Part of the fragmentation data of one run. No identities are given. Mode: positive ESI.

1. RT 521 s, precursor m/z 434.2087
strong (>30%): 159.0843 179.0477 202.1249 287.1438 305.1550
medium (5-30%): 83.0560 89.0028 107.0620 116.0152 127.1131 130.0493 162.0223 179.0618 215.0185 233.0573 287.1826 288.1457 289.1363 359.1396 359.1641 359.2324 396.9126

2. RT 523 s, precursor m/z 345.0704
strong (>30%): 313.0341 327.0523
medium (5-30%): 139.0562 142.9771 154.0833 155.0577 162.1226 195.0390 195.0490 205.0612 209.1234 223.0488 223.0919 228.1412 237.0499 238.8989 267.0312 302.1115 307.0137 311.1853 323.8772 327.0947

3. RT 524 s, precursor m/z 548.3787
strong (>30%): 531.3402 532.3394
medium (5-30%): 99.0813 120.0507 133.0854 167.0835 173.1288 177.1114 227.0120 263.1455 275.1747 275.1891 310.0548 311.9337 482.9997 532.3650 533.4011
weak (<5%): 197.1208 278.1028 371.1560 458.8671 464.8943

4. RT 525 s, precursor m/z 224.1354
strong (>30%): 91.0534 93.0704 165.0543 166.0648
medium (5-30%): 78.0487 79.0676 90.0500 92.0620 93.0556 93.0824 95.0464 105.0449 119.0528 119.9752 120.0559 121.0642 159.9682 163.0595 165.0300 165.0693 167.0954 197.0284

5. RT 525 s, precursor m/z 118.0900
strong (>30%): 118.0872
weak (<5%): 72.0932

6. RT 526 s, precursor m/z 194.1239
strong (>30%): 107.0497 133.0656 135.0449
medium (5-30%): 83.0476 89.0418 90.9004 92.9035 104.0541 105.0763 105.0920 121.0272 134.0716 138.0669 165.0320 167.0835 177.0564 189.9444 192.1449 192.1703
weak (<5%): 79.0554 125.0034 136.0507

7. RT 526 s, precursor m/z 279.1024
strong (>30%): 149.0248 176.9813 219.0556
medium (5-30%): 106.9820 117.0555 121.0295 129.0657 148.9973 150.0280 153.0456 153.9541 159.0441 167.0419 171.0365 173.0526 178.9948 201.0448 218.0227 219.0814 220.0588 221.0161 246.1435

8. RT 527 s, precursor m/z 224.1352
strong (>30%): 91.0534 93.0704 165.0542
medium (5-30%): 92.0588 95.0583 103.0553 119.0506 120.0540 121.0637 122.0600 136.9521 145.0604 163.0369 165.0663 166.0584 169.0422 178.1254 209.8723 222.1303
weak (<5%): 97.0130 122.0769 163.0771

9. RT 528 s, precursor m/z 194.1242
strong (>30%): 107.0508 135.0446
medium (5-30%): 77.0417 92.9006 103.0556 104.0603 105.0694 107.0850 109.0711 119.9065 133.0639 134.0742 139.0688 171.0264 188.0000
weak (<5%): 89.0390 132.9563

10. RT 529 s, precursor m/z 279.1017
strong (>30%): 121.0350 149.0232 176.9841 179.0000 219.0549
medium (5-30%): 121.0304 121.0381 136.9518 141.0724 153.9551 154.0768 158.9740 167.0333 177.9843 194.9937 199.9995 202.9993 203.9881 220.0613 236.0313 237.0428 238.0471

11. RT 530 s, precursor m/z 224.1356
strong (>30%): 121.0645 165.0542
medium (5-30%): 91.0537 93.0692 93.0778 103.0531 105.0434 119.0488 149.0934 166.0607
weak (<5%): 90.0427 94.0773 95.0524 111.9856 165.0792 186.9352 191.1404 196.0177 202.9687 203.8835 207.0763 212.9438

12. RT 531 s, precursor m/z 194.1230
strong (>30%): 107.0496 135.0450
medium (5-30%): 79.0499 105.0728 108.0528 133.0639 134.0667 143.0119 151.0203 166.9984
weak (<5%): 89.0390 91.0522 95.0524 102.0510 103.0556 106.0704 108.0869 124.9983 138.0633 163.9894 167.1073 192.0727

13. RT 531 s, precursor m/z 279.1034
strong (>30%): 149.0227 219.0572
medium (5-30%): 113.9634 121.0278 132.9960 136.9550 148.9901 153.9550 158.9747 159.9710 171.0304 173.0512 176.9848 177.9873 178.9958 194.9929 195.9941 195.9993 201.0452 203.0007 215.0219 233.0917

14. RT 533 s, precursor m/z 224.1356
strong (>30%): 91.0551 93.0711 121.0667 165.0540
medium (5-30%): 93.0836 97.0251 97.0658 113.9609 119.0495 120.0575 136.9521 139.9729 149.0197 166.0524 167.9950 180.1004
weak (<5%): 79.0526 80.0589 122.0702 155.0177 161.9745 178.1152

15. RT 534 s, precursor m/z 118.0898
strong (>30%): 118.0871
medium (5-30%): 102.0634
weak (<5%): 70.9036 113.9642

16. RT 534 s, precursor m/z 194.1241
strong (>30%): 107.0510 135.0446 150.0882
medium (5-30%): 77.0390 89.0361 89.0447 90.0471 90.0558 97.0402 105.0684 106.0694 108.0519 116.0573 123.9667 133.0656 134.0689 135.0686 136.0767 138.0672 149.9855 155.0863 168.1001

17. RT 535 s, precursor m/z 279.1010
strong (>30%): 149.0234 219.0577
medium (5-30%): 118.9431 121.0288 136.9509 141.0107 150.0257 153.9552 154.0847 173.0513 176.9827 176.9900 177.9811 178.9933 179.0034 194.0786 194.9877 201.0453 203.0015 223.0119 223.0325 264.0253

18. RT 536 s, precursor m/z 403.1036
strong (>30%): 313.0984 385.0867 403.1013
medium (5-30%): 93.0554 140.1468 169.0681 204.0431 219.0202 239.0764 266.9986 268.0853 282.9872 284.0928 286.0858 296.0727 301.9784 314.1031 345.0736 345.0949 356.9613 386.0694 386.0855

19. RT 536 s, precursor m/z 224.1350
strong (>30%): 91.0536 93.0722 121.0643 165.0546
medium (5-30%): 77.0363 81.0688 90.8901 94.0721 95.0479 104.0682 119.0492 120.0547 121.0902 122.0659 135.0420 155.9798 166.0589 171.0184 181.0404 183.7778 216.8800 216.9567

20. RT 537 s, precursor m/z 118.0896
strong (>30%): 91.0537 105.0371 106.9456 113.9691 115.0436 115.0519

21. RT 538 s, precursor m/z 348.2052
strong (>30%): 91.0547 118.0656 132.0848 146.0615 202.1210 203.1302 219.1468
medium (5-30%): 84.0509 84.9606 115.0526 118.0567 132.0611 136.0632 139.0201 144.0794 146.0850 146.1001 147.0761 211.1204 216.1209 254.8893 284.7048

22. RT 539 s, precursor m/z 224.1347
strong (>30%): 91.0537 91.0598 93.0710 119.0523 121.0658 165.0550
medium (5-30%): 94.0446 94.0733 95.0479 105.0465 117.0820 120.0591 153.9560 155.9970 166.0595 167.0598 177.0442 178.1520 178.9659 179.9751 196.0970 207.1534

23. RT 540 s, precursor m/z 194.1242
strong (>30%): 107.0497 135.0429
medium (5-30%): 89.0361 91.0549 92.8976 93.0319 96.0459 105.0717 105.0983 107.0684 120.0473 125.0000 130.0650 133.0658 134.0652 135.0567 136.9557 138.0813 159.9721 174.1213 176.0902 192.1406

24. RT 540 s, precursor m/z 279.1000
strong (>30%): 149.0216 176.9866 201.0471 219.0550
medium (5-30%): 84.9599 118.9796 121.0255 125.9586 128.0616 143.9783 150.0238 153.9563 153.9642 163.9717 167.9791 171.0365 173.0494 177.9793 196.0006 197.0065 201.0627 202.0511

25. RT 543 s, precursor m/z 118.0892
strong (>30%): 118.0864
medium (5-30%): 98.5130
weak (<5%): 75.3407 110.9883

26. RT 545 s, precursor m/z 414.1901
strong (>30%): 268.1061 269.1132
medium (5-30%): 120.0466 170.9603 175.0800 183.0832 204.0956 219.1017 236.0852 237.0876 240.1190 241.1029 257.8926 259.8926 268.0645 269.1441 270.1134 278.1232 358.8292 389.1133 406.2628 414.1888

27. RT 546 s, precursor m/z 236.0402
strong (>30%): 125.0028 176.9845 197.9362
medium (5-30%): 90.9047 97.0628 99.9877 106.9915 125.9620 133.0640 156.9698 158.9707 169.0781 173.9738 175.0132 178.9763 179.0726 190.0520 193.0350 212.9349 212.9460 229.0392 231.9513

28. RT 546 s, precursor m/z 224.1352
strong (>30%): 91.0546 93.0686 121.0648 165.0551
medium (5-30%): 96.0414 96.0564 103.0550 119.0471 131.0515 157.0503 159.9643 165.0890 166.0562 170.0868 178.0376 180.0942 184.9855 213.2008 220.9433
weak (<5%): 90.9062 149.0216 184.9251

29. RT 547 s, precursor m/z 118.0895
strong (>30%): 118.0863
medium (5-30%): 87.0068
weak (<5%): 113.9821

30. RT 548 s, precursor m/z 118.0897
strong (>30%): 118.0861
medium (5-30%): 74.9373 90.0471 90.9514

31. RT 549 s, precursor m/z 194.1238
strong (>30%): 107.0501 135.0434
medium (5-30%): 76.9275 80.0576 81.0358 102.9515 103.0556 105.0699 106.0735 107.0604 108.0538 110.0694 132.0734 132.8910 133.0629 135.0936 135.1048 138.0633 167.9692 172.9476 174.9808 175.0436

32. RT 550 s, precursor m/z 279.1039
strong (>30%): 149.0233 153.9567 171.0373 176.9848 219.0587
medium (5-30%): 136.9507 148.9918 149.0138 149.0365 150.0261 154.9711 159.0901 173.0431 176.9988 178.9905 179.0096 194.9984 201.0519 202.1031 203.0023 220.0672 246.0949

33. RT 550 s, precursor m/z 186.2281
strong (>30%): 84.9613 130.1594 148.9635 150.9602
medium (5-30%): 100.0766 101.9721 102.9717 113.9658 115.9633 116.9727 117.9799 139.9855 140.9817 143.0760 148.9973 154.0624 155.0653 162.0368 164.9513 170.0987 176.9994 181.0013

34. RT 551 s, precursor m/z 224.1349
strong (>30%): 91.0543 93.0691 93.0777 119.0515 121.0659 165.0532 166.0575
medium (5-30%): 94.0565 94.0847 95.0479 98.9876 103.0524 120.0591 122.0363 131.9749 136.1132 156.9755 163.0380 163.0771 183.0625 191.1107 198.0095

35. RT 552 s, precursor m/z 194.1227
strong (>30%): 135.0441
medium (5-30%): 79.0540 89.0361 95.0524 105.0645 107.0494 108.0513 114.9501 119.0681 122.0600 125.0103 133.0644 133.0738 135.0557 135.0740 136.0461 136.0543 146.9768 155.0043 184.9917 189.0425 192.1395

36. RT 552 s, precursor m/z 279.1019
strong (>30%): 121.0287 149.0248 169.0670 176.9855 219.0567 246.0921
medium (5-30%): 133.0129 136.9547 143.0276 149.0390 153.9584 154.9682 167.0312 173.0475 177.9794 177.9905 183.0346 192.0864 194.9956 202.1016 204.9932 254.0268

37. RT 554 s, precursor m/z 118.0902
strong (>30%): 118.0865
medium (5-30%): 88.9278 102.9499 103.0624 105.0371

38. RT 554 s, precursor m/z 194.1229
strong (>30%): 135.0433
medium (5-30%): 77.0377 91.0493 92.8991 105.0712 106.0735 107.0452 116.0969 133.0658 133.0784 135.0568 136.0487 137.0973 143.9287 146.9564 149.9574 151.0241 165.0339 166.0305 167.0815 168.9482 194.1234

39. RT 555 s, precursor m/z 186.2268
strong (>30%): 148.9620
medium (5-30%): 71.9256 91.9381 102.9561 115.0913 115.9633 116.9661 116.9744 128.9466 130.1576 134.9637 134.9815 137.9949 141.0671 149.0664 150.8642 150.9639 150.9771 162.0524 163.0419 167.0677 186.2305

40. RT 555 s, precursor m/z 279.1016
strong (>30%): 148.9906 149.0215 153.9544 176.9844 219.0571
medium (5-30%): 111.0432 118.9411 137.0156 150.0418 154.0765 167.0139 171.0376 177.9804 178.9987 194.9874 194.9972 195.9981 201.0464 202.1019 202.9985 209.0814 236.0340

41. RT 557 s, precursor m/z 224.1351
strong (>30%): 91.0541 93.0695 121.0639 165.0542 224.1316
medium (5-30%): 77.0403 78.0461 81.0358 89.0390 94.0743 103.0571 119.0491 132.0882 138.0921 151.9964 158.9727 161.0232 163.0244 178.1234 189.1225 221.0161 222.1075

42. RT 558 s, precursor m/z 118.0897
strong (>30%): 118.0859
medium (5-30%): 91.0537 105.0386 114.0475 115.0531

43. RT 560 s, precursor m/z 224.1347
strong (>30%): 91.0544 93.0689 121.0643 165.0537
medium (5-30%): 77.0363 89.0383 90.0573 92.0585 94.0758 96.0249 102.0433 103.0523 119.0489 122.0702 135.0463 145.9930 161.9881 163.0361 166.0542 169.0303 177.9538 222.2125

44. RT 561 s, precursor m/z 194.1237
strong (>30%): 105.0716 107.0491 135.0445 194.1197
medium (5-30%): 85.9491 90.0500 91.0551 103.0587 110.0714 121.0356 131.9521 133.0664 133.9307 134.0671 136.0471 136.0596 142.0214 153.9826 163.0420 167.0242 175.0355 192.1321

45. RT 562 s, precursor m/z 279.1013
strong (>30%): 136.9543 149.0235 149.0335 176.9831 178.9998 219.0576
medium (5-30%): 95.0022 121.0297 131.9723 132.9669 132.9951 137.9554 148.9908 153.9539 153.9620 162.9657 162.9832 177.9854 183.0374 194.9952 201.0470 238.0455

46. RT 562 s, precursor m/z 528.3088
strong (>30%): 229.1439 370.1590 392.1777 410.1906 492.2744
medium (5-30%): 113.1013 147.0585 177.1196 263.8786 350.8073 352.1547 354.9829 369.2738 374.1628 392.2036 396.8486 428.9630 431.2129 474.2723 479.3295 492.2279 510.2765

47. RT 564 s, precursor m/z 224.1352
strong (>30%): 91.0547 93.0694 121.0656 165.0542
medium (5-30%): 119.0499 119.0631 121.0747 122.0712 125.0034 157.9937 166.0603 169.0781
weak (<5%): 101.9830 139.9765 148.0067 149.0291 160.0747 164.0305 164.9415 164.9533 181.0981 183.0646

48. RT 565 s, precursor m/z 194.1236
strong (>30%): 107.0497 135.0448
medium (5-30%): 84.9374 89.0391 93.9689 103.0548 108.0582 118.0347 119.9501 122.0600 133.0656 134.0618 135.0806 150.9357 150.9582 167.2042 167.9732 170.9823 171.0224 176.0740 192.1377 192.1597

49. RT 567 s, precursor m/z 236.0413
strong (>30%): 97.0053 124.9981 125.0009 125.0064 176.9793 176.9878 177.9795 190.0714 194.9890
medium (5-30%): 78.9968 100.9698 112.0472 118.1046 124.1167 131.0463 132.9916 157.0753 162.9657 164.9907 173.9900 175.0213 178.9866

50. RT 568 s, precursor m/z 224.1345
strong (>30%): 91.0541 93.0692 121.0645 165.0536 224.1314
medium (5-30%): 77.0389 93.0393 93.0836 102.9546 107.0501 109.8944 115.0617 119.0504 132.9581 137.0973 149.0291 164.0070 165.0639 166.0595 171.0229 196.9833 197.1122

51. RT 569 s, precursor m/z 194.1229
strong (>30%): 135.0441 194.1197
medium (5-30%): 90.0508 97.9941 105.0718 107.0498 108.0519 117.0092 119.0464 131.0743 133.0650 134.0689 135.0135 139.0616 153.9560 172.9738 184.9563 190.9838
weak (<5%): 129.0666 136.0489 153.9332 164.9828

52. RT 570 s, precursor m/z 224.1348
strong (>30%): 91.0533 93.0693 121.0635 165.0556
medium (5-30%): 77.0390 79.0554 89.0462 89.0678 92.0600 94.0728 97.9471 106.0341 119.0490 120.0440 135.0437 157.9841 163.0372 163.0752 165.0890 166.0671 187.9643 222.1068

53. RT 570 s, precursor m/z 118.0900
strong (>30%): 118.0873
medium (5-30%): 88.9509 113.9625 114.0442
weak (<5%): 72.9405 80.0932

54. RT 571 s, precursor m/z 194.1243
strong (>30%): 107.0508 135.0438
medium (5-30%): 77.0363 89.0386 89.0635 90.9514 106.0388 106.0751 106.9931 109.9297 110.0967 112.0213 125.0000 130.0650 133.0534 135.0686 136.0525 151.9379 167.0855 172.9778 175.1104 192.1364

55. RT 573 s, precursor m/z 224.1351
strong (>30%): 91.0555 93.0712 121.0629 165.0539
medium (5-30%): 77.0375 79.0545 90.0442 91.0688 92.0614 103.0526 113.9642 119.0517 120.0551 130.9464 149.0238 152.9850 166.0565 179.0808 193.9869 200.0157 218.9454 221.9661

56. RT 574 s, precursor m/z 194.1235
strong (>30%): 107.0492 135.0446 194.1198
medium (5-30%): 74.9333 79.0526 82.0670 94.9076 105.0680 110.0742 123.0820 124.9658 125.0034 133.0652 135.0230 136.0471 188.9667
weak (<5%): 123.9684 148.9749 149.9593 164.9867 176.0719 189.9549

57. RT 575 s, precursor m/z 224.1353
strong (>30%): 93.0693 165.0548
medium (5-30%): 77.0417 91.0543 92.0600 93.0819 94.0751 104.0570 121.0656 164.0423 165.0792 165.0954 166.0515 166.0606
weak (<5%): 91.0624 91.0712 95.0509 103.0540 117.9599 132.9581 156.9966 220.8864

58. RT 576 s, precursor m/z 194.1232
strong (>30%): 135.0449
medium (5-30%): 77.0403 81.0316 90.0442 95.0474 103.0742 105.0646 105.0708 105.0873 106.0814 107.0491 118.9412 133.0640 136.0465 148.1110 176.0638
weak (<5%): 122.0347 137.0453 149.9387 153.0645 164.9395 176.1105

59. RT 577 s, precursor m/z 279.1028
strong (>30%): 149.0261 176.9845 219.0592
medium (5-30%): 94.0654 132.9979 136.9529 148.9589 148.9930 153.9533 153.9641 167.0360 170.0256 173.0636 194.9911 197.0314 197.0404 203.0185 205.0195 237.0367 246.0894 253.9474 265.1372

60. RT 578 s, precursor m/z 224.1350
strong (>30%): 91.0550 93.0713 121.0653 165.0551
medium (5-30%): 92.0585 103.0589 121.0767 163.0392 166.0562 207.1335
weak (<5%): 90.0500 95.0479 101.8949 119.0498 125.0801 135.0455 137.0274 145.9893 148.9861 149.1300 153.9807 189.0656

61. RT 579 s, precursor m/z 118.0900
strong (>30%): 118.0863
medium (5-30%): 100.0735 107.9500

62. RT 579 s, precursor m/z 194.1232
strong (>30%): 107.0487 135.0432
medium (5-30%): 79.0540 90.0471 90.0602 92.8770 102.9515 105.0701 108.0566 120.0993 123.0888 125.0205 133.0629 134.0618 134.0708 136.0473 147.0974 172.9758 192.1534 194.1212
weak (<5%): 118.0364 176.0740

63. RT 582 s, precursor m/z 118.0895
strong (>30%): 118.0868
medium (5-30%): 90.9062 105.0390 113.9625 114.0443
weak (<5%): 71.0984
